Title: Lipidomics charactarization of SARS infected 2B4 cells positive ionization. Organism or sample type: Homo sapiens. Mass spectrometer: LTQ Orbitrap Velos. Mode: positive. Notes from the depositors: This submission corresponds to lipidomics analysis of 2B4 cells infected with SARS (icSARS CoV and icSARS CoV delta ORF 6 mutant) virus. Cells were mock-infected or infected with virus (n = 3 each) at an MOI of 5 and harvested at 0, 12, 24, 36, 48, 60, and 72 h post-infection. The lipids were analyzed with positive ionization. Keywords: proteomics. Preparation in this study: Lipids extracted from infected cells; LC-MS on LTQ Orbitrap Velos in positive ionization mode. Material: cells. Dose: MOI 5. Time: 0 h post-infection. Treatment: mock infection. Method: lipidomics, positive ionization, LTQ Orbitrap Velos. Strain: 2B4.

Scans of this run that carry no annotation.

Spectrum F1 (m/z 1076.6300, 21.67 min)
         idx      Ion m/z    Rel. Int.
           1      265.262            7
           2      549.456            8
           3      550.315           21
           4      551.393           11
           5      833.533            9
           6      834.460           42
           7      835.487          100
           8     1058.556            6
           9     1059.676           14

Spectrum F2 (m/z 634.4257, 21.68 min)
         idx      Ion m/z    Rel. Int.
           1      132.972            5
           2      177.030          100
           3      184.042            4
           4      574.385            8
           5      616.468           10
           6      617.423           68

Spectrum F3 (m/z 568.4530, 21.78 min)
         idx      Ion m/z    Rel. Int.
           1      163.100            5
           2      181.007            5
           3      225.039           31
           4      281.122           65
           5      298.320            8
           6      309.218            5
           7      314.239            5
           8      342.251            4
           9      358.196           87
          10      512.343            5
          11      524.509            5
          12      550.450          100
          13      551.423           36

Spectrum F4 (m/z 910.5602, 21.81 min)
         idx      Ion m/z    Rel. Int.
           1      282.977           16
           2      509.226           24
           3      628.458            5
           4      649.539           18
           5      650.500          100
           6      651.401            5
           7      668.495            6
           8      725.410           23
           9      763.484            8
          10      781.316           32
          11      819.449           22
          12      837.462           25
          13      851.526            5
          14      875.632           11
          15      892.508           20
          16      893.581           16

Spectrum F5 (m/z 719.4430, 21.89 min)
         idx      Ion m/z    Rel. Int.
           1      478.123            6
           2      488.222           19
           3      516.216           12
           4      534.183           20
           5      544.260          100
           6      590.147            5
           7      600.339           19
           8      656.413            9

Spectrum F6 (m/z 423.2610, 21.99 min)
         idx      Ion m/z    Rel. Int.
           1      363.173          100
           2      367.217           26
           3      405.278           15

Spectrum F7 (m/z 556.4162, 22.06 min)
         idx      Ion m/z    Rel. Int.
           1      197.036            4
           2      241.064            5
           3      270.247           24
           4      297.124          100
           5      297.770            5
           6      374.189           11
           7      539.420            6
           8      556.424            8

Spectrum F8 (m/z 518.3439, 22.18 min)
         idx      Ion m/z    Rel. Int.
           1      262.222           39
           2      377.390            8
           3      382.285            9
           4      389.333            8
           5      429.258            6
           6      435.418            6
           7      443.408            9
           8      444.448            8
           9      445.264           26
          10      447.364            5
          11      448.284            5
          12      459.280           34
          13      460.322            5
          14      461.244           30
          15      462.299           37
          16      463.230            6
          17      472.388           25
          18      473.454            5
          19      475.375            5
          20      482.339            8
          21      483.454           23
          22      488.584            7
          23      489.478            5
          24      500.378          100
          25      501.333           54
          26      502.284            5
          27      507.674           17
          28      509.068            7

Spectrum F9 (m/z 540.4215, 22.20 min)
         idx      Ion m/z    Rel. Int.
           1      167.036            6
           2      195.065            9
           3      225.036           13
           4      270.223            6
           5      281.110          100
           6      282.068            4
           7      304.225            8
           8      358.182           17
           9      484.379            5
          10      522.338           20
          11      523.331           11

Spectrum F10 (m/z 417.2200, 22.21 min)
         idx      Ion m/z    Rel. Int.
           1      129.046           25
           2      297.106            8
           3      311.122            8
           4      323.126            4
           5      347.140            7
           6      361.158          100
           7      375.166            6
           8      389.233           81
           9      399.232           23
          10      417.214            8

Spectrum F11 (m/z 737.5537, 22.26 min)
         idx      Ion m/z    Rel. Int.
           1      184.056           19
           2      263.240           36
           3      397.177           15
           4      430.807           16
           5      453.280           16
           6      471.165           12
           7      475.361           12
           8      495.482           23
           9      505.379           17
          10      552.439           29
          11      561.402           24
          12      562.457           22
          13      595.612           14
          14      596.526           16
          15      601.737           20
          16      618.488           19
          17      621.511           14
          18      639.555           52
          19      667.211           15
          20      677.479           56
          21      691.463           23
          22      693.468           17
          23      701.582           18
          24      707.465           27
          25      719.389          100
          26      720.439           73
          27      721.549           18
          28      729.071           16

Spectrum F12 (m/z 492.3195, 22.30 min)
         idx      Ion m/z    Rel. Int.
           1      419.281            7
           2      435.222            6
           3      436.198           36
           4      449.324            7
           5      454.269           17
           6      456.342            4
           7      474.364           22
           8      475.282          100
